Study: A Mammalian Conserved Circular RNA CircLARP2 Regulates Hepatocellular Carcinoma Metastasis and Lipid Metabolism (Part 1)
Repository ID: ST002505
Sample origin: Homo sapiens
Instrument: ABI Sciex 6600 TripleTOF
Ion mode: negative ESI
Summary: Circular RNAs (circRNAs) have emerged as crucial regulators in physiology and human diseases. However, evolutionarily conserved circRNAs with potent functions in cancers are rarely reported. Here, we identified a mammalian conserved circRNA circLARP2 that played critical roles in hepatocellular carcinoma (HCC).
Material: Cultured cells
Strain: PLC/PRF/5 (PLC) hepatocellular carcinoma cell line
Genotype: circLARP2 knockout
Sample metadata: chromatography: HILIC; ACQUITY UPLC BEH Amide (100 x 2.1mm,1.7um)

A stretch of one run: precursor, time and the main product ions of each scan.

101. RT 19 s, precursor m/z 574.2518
283.1098 (I=999); 284.1107 (I=22); 368.0813 (I=59);
489.2605 (I=73)

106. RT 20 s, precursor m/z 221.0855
55.0190 (I=106); 61.9856 (I=211); 61.9934 (I=211);
79.9566 (I=528); 80.9649 (I=106); 98.9472 (I=211);
117.9228 (I=106); 123.0431 (I=999); 135.9674 (I=211);
206.1225 (I=211)

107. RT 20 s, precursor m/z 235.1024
78.9558 (I=101); 79.9578 (I=404); 80.9624 (I=101);
155.0318 (I=999); 198.9022 (I=202); 216.8952 (I=101);
221.0767 (I=101)

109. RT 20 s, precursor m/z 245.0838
43.0040 (I=500); 59.0131 (I=500); 115.0158 (I=999);
115.0400 (I=749); 116.9315 (I=500); 150.0375 (I=749);
150.0685 (I=500); 165.0618 (I=749); 165.0979 (I=500);
185.1593 (I=500)

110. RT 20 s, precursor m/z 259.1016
61.9890 (I=250); 63.9457 (I=250); 79.9553 (I=500);
94.9833 (I=999); 101.0620 (I=250); 115.0234 (I=999);
121.0252 (I=250); 121.0639 (I=500); 129.0628 (I=500);
164.0488 (I=250)

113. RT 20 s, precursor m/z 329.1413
79.9566 (I=235); 89.0281 (I=94); 180.0819 (I=94);
234.1618 (I=94); 249.0224 (I=141); 249.1821 (I=141);
267.0842 (I=141); 268.0748 (I=94); 283.1050 (I=999);
329.1420 (I=321)

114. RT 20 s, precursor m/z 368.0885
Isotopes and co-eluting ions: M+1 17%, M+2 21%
61.9912 (I=401); 146.9622 (I=201); 224.9861 (I=201);
234.1596 (I=401); 249.1821 (I=401); 271.0786 (I=401);
283.1169 (I=999); 289.0824 (I=401); 329.1394 (I=401);
368.0840 (I=401)

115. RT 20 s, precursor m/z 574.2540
283.1027 (I=999); 368.0894 (I=805); 489.2574 (I=376);
574.2483 (I=125)

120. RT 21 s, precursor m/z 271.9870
61.9879 (I=26); 63.9435 (I=26); 72.9756 (I=51);
79.9604 (I=172); 80.9687 (I=102); 107.0513 (I=893);
115.0173 (I=26); 180.0008 (I=26); 182.0066 (I=26);
187.0109 (I=999)

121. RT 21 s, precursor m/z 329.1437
59.0142 (I=250); 79.9578 (I=749); 100.9490 (I=500);
107.0499 (I=999); 141.0190 (I=250); 165.0401 (I=250);
186.9994 (I=999); 234.1532 (I=250); 234.1618 (I=500);
249.1821 (I=999)

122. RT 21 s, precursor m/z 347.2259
61.9890 (I=140); 79.9566 (I=70); 96.9572 (I=349);
119.9471 (I=70); 146.9673 (I=140); 234.1424 (I=140);
249.1932 (I=140); 265.1450 (I=279); 347.2233 (I=999)

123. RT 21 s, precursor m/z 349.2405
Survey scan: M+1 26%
59.0120 (I=93); 61.9868 (I=93); 79.9604 (I=93);
96.9613 (I=693); 146.9673 (I=93); 225.2222 (I=93);
265.1472 (I=302); 269.1480 (I=93); 347.2207 (I=391);
349.2423 (I=999)

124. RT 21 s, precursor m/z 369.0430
79.9465 (I=34); 79.9591 (I=101); 93.0296 (I=101);
96.9627 (I=101); 172.9786 (I=34); 265.1564 (I=67);
270.0616 (I=135); 271.0740 (I=954); 289.0871 (I=999);
349.2397 (I=325)

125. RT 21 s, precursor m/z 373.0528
59.0088 (I=542); 59.0174 (I=542); 61.9879 (I=362);
77.0423 (I=181); 79.9578 (I=362); 96.9613 (I=362);
187.0148 (I=362); 271.0786 (I=999); 289.0824 (I=723);
369.0525 (I=362)

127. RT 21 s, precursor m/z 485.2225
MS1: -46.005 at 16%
77.0361 (I=200); 80.9649 (I=799); 96.9586 (I=400);
134.0376 (I=400); 207.0718 (I=599); 277.1458 (I=999);
421.1905 (I=400); 421.2136 (I=799); 421.2367 (I=400);
485.2191 (I=400)

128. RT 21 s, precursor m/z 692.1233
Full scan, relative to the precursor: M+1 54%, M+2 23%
146.9622 (I=16); 277.1504 (I=32); 421.1963 (I=16);
421.2222 (I=32); 485.2098 (I=32); 485.2563 (I=16);
648.1018 (I=16); 689.9438 (I=16); 692.1194 (I=999)

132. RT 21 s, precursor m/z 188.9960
79.9566 (I=69); 81.9541 (I=67); 106.0462 (I=29);
107.0513 (I=999); 108.0247 (I=29); 109.0303 (I=470);
109.0553 (I=67); 115.0219 (I=338); 117.0258 (I=75);
187.0417 (I=36)

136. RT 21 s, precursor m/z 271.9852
72.9744 (I=50); 79.9578 (I=207); 80.9662 (I=126);
96.9599 (I=50); 107.0499 (I=999); 115.0234 (I=101);
121.0267 (I=76); 177.0887 (I=101); 187.0033 (I=691);
187.0417 (I=337)

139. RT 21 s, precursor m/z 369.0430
79.9616 (I=122); 93.0364 (I=91); 96.9586 (I=91);
109.0303 (I=61); 265.1518 (I=152); 270.0616 (I=152);
271.0786 (I=999); 289.0847 (I=759); 349.2423 (I=213);
369.0443 (I=311)

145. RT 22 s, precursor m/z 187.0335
42.9994 (I=118); 71.0155 (I=29); 79.9566 (I=68);
107.0499 (I=439); 115.0204 (I=999)

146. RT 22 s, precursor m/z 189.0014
43.0031 (I=45); 71.0167 (I=36); 79.9578 (I=134);
81.9503 (I=80); 107.0513 (I=892); 109.0318 (I=287);
109.0568 (I=44); 115.0189 (I=999); 117.0258 (I=167);
187.0436 (I=147)

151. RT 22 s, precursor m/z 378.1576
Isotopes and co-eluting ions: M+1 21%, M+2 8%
61.9879 (I=47); 79.9616 (I=484); 93.0337 (I=93);
96.9586 (I=187); 273.0835 (I=47); 277.0101 (I=93);
289.0800 (I=47); 293.1845 (I=999); 294.1742 (I=47);
337.2056 (I=460)

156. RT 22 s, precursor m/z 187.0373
43.0022 (I=93); 71.0167 (I=30); 79.9604 (I=55);
107.0513 (I=308); 115.0234 (I=999)

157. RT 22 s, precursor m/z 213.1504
79.9604 (I=73); 107.0499 (I=424); 115.0219 (I=999);
187.0417 (I=179)

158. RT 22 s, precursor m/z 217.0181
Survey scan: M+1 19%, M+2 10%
59.0174 (I=81); 79.9591 (I=353); 96.9503 (I=40);
115.0264 (I=40); 116.9255 (I=81); 121.0252 (I=40);
122.0367 (I=999); 131.0401 (I=40); 135.0400 (I=40);
137.0608 (I=203)

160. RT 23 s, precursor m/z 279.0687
61.9868 (I=20); 79.9578 (I=41); 96.9613 (I=999);
101.0026 (I=31); 115.0234 (I=51); 119.0531 (I=31);
172.0244 (I=93); 207.0435 (I=41); 265.1495 (I=661);
279.0649 (I=108)

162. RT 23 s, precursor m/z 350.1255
61.9856 (I=40); 79.9553 (I=27); 96.9613 (I=783);
122.9730 (I=27); 265.1495 (I=832); 266.1526 (I=27);
309.1702 (I=999)

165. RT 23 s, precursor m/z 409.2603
79.9604 (I=221); 93.0350 (I=43); 96.9572 (I=108);
152.9846 (I=162); 255.2316 (I=490); 265.1541 (I=43);
309.1628 (I=43); 353.1923 (I=170); 377.2278 (I=221);
409.2596 (I=999)

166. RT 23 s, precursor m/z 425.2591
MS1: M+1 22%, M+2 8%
79.9566 (I=20); 96.9572 (I=119); 122.9761 (I=13);
255.2293 (I=27); 325.1797 (I=13); 340.2079 (I=27);
377.2305 (I=27); 409.2596 (I=55); 409.2795 (I=27);
425.2577 (I=999)

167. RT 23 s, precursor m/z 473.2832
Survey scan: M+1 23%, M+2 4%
425.2548 (I=16); 473.2810 (I=999)

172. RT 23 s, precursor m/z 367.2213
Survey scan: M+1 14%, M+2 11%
79.9541 (I=22); 80.9712 (I=22); 93.0323 (I=32);
96.9599 (I=210); 152.9881 (I=22); 273.0904 (I=32);
353.0497 (I=146); 353.1950 (I=999); 354.0617 (I=32);
354.2044 (I=32)

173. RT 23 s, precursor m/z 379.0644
79.9553 (I=45); 80.9662 (I=45); 96.9599 (I=134);
265.1312 (I=45); 294.1814 (I=134); 339.2005 (I=89);
353.0418 (I=89); 353.1897 (I=223); 367.2165 (I=222);
379.0612 (I=999)

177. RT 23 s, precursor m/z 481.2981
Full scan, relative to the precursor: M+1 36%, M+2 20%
96.9627 (I=138); 325.1873 (I=33); 339.1876 (I=33);
340.1950 (I=33); 341.1987 (I=33); 381.2392 (I=33);
397.2172 (I=33); 423.9143 (I=33); 425.2519 (I=754);
481.2962 (I=999)

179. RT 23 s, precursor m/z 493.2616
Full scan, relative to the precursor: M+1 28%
96.9572 (I=112); 126.9072 (I=75); 187.0071 (I=37);
265.1472 (I=37); 283.1145 (I=999); 284.1084 (I=112);
309.1751 (I=37); 339.1927 (I=37); 481.2993 (I=187);
489.2698 (I=112)

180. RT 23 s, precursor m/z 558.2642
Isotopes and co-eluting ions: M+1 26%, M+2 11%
283.1122 (I=292); 325.1924 (I=73); 473.2749 (I=999);
474.2750 (I=146); 489.2605 (I=146); 493.2625 (I=557);
493.3156 (I=364); 493.3405 (I=219); 494.2711 (I=146);
558.2659 (I=292)

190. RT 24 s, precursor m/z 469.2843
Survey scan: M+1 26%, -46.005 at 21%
96.9627 (I=51); 312.1645 (I=20); 312.1744 (I=41);
325.1747 (I=20); 339.1927 (I=105); 340.2028 (I=20);
395.9832 (I=20); 397.2228 (I=614); 398.2148 (I=31);
469.2880 (I=999)

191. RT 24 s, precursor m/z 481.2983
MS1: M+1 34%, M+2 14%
61.9923 (I=36); 96.9613 (I=72); 118.9305 (I=36);
311.1648 (I=90); 339.1953 (I=54); 397.2284 (I=219);
469.2758 (I=999); 470.2930 (I=54); 470.3113 (I=36)

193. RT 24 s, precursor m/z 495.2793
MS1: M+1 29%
61.9856 (I=26); 96.9599 (I=51); 146.9690 (I=129);
325.1747 (I=103); 410.1441 (I=51); 481.2931 (I=129);
481.3054 (I=51); 485.2655 (I=999); 486.2751 (I=103);
486.2968 (I=51)

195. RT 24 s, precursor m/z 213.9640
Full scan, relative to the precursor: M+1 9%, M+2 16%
57.9739 (I=56); 61.9890 (I=28); 81.9541 (I=56);
132.0377 (I=28); 134.0100 (I=999); 150.0048 (I=84);
167.0082 (I=28)

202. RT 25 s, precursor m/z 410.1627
61.9890 (I=64); 96.9599 (I=26); 183.0126 (I=26);
256.2270 (I=38); 266.0816 (I=38); 324.1644 (I=26);
325.1823 (I=999); 326.1839 (I=64); 327.3955 (I=26);
339.1953 (I=258)

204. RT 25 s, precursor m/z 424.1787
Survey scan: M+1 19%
61.9890 (I=64); 96.9627 (I=38); 325.1747 (I=26);
325.1949 (I=26); 326.1839 (I=26); 339.2005 (I=999);
340.1976 (I=51); 361.1509 (I=26); 417.2031 (I=299);
424.1747 (I=38)

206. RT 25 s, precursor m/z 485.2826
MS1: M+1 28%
79.9591 (I=5); 96.9558 (I=11); 209.0845 (I=5);
277.1387 (I=5); 311.1747 (I=5); 339.1927 (I=11);
339.2083 (I=11); 469.2758 (I=139); 470.2717 (I=11);
485.2779 (I=999)

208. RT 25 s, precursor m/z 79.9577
79.9528 (I=999)

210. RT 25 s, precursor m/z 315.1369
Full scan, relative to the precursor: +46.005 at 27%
183.0126 (I=191); 184.0196 (I=52); 221.1478 (I=27);
221.1603 (I=45); 283.1074 (I=443); 297.1508 (I=999);
315.1382 (I=52)

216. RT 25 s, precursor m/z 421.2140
59.0152 (I=135); 80.9636 (I=970); 96.9586 (I=202);
187.0052 (I=135); 311.1673 (I=135); 325.1772 (I=135);
339.1953 (I=999); 417.0453 (I=135); 417.2003 (I=442);
418.1996 (I=135)

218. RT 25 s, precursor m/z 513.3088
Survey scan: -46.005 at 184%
61.9868 (I=21); 96.9503 (I=21); 96.9599 (I=85);
277.0148 (I=21); 311.1648 (I=42); 325.1772 (I=42);
441.2083 (I=41); 441.2526 (I=999); 442.2449 (I=42);
513.3069 (I=932)

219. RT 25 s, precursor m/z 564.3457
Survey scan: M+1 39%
42.0000 (I=7); 564.3380 (I=999)

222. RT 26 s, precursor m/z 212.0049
57.9728 (I=64); 61.9868 (I=64); 79.9578 (I=951);
80.9662 (I=258); 93.0337 (I=193); 104.0530 (I=193);
126.9041 (I=402); 132.0458 (I=999); 140.9339 (I=129);
180.0310 (I=129)

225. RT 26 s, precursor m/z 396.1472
61.9934 (I=56); 170.0068 (I=37); 183.0126 (I=226);
184.0215 (I=37); 187.0417 (I=37); 197.0300 (I=37);
198.0312 (I=37); 297.1533 (I=999); 311.1623 (I=587);
312.1645 (I=37)

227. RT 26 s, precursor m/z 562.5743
96.9572 (I=90); 187.0071 (I=90); 259.1638 (I=90);
297.1387 (I=90); 311.1673 (I=180); 353.0339 (I=90);
467.3145 (I=999); 468.2962 (I=90); 482.3294 (I=180);
483.1722 (I=450)

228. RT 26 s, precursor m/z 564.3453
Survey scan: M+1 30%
41.9982 (I=10); 564.3380 (I=999)

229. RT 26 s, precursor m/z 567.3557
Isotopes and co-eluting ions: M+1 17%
564.3413 (I=999); 565.3398 (I=64)

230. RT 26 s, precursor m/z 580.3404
128.0098 (I=27); 220.1417 (I=41); 346.1663 (I=68);
346.1846 (I=90); 346.2003 (I=27); 359.1856 (I=41);
564.3380 (I=999); 565.3532 (I=95); 567.3596 (I=260);
580.3354 (I=687)

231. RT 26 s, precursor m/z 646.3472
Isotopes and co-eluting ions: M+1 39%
210.0120 (I=87); 311.1648 (I=130); 346.1741 (I=217);
359.1856 (I=130); 368.1595 (I=173); 564.3413 (I=999);
565.3398 (I=173); 567.3596 (I=173); 580.3388 (I=596);
586.3083 (I=130)

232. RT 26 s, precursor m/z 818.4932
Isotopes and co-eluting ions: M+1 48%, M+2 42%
428.1661 (I=30); 564.3513 (I=999); 565.3198 (I=44);
565.3465 (I=102); 580.3253 (I=30); 646.3251 (I=30)

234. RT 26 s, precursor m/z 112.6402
69.0005 (I=999)

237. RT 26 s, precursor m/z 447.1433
68.9970 (I=999); 112.9845 (I=445); 126.9041 (I=30);
311.1648 (I=197); 312.1744 (I=30); 353.1527 (I=30)

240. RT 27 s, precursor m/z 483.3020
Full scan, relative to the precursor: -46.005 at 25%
61.9912 (I=28); 79.9528 (I=28); 196.0116 (I=28);
213.9584 (I=28); 393.2505 (I=28); 467.2781 (I=57);
467.2963 (I=297); 473.2810 (I=999); 474.2781 (I=57);
483.3020 (I=156)

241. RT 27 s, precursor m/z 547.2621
449.2878 (I=23); 467.3054 (I=999); 468.2932 (I=23);
473.2718 (I=46); 483.2834 (I=23)

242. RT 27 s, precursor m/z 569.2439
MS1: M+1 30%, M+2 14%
96.9558 (I=6); 96.9655 (I=12); 339.1384 (I=6);
449.2610 (I=6); 449.2878 (I=30); 450.3040 (I=6);
467.3054 (I=163); 473.2749 (I=18); 567.4567 (I=12);
569.2388 (I=999)
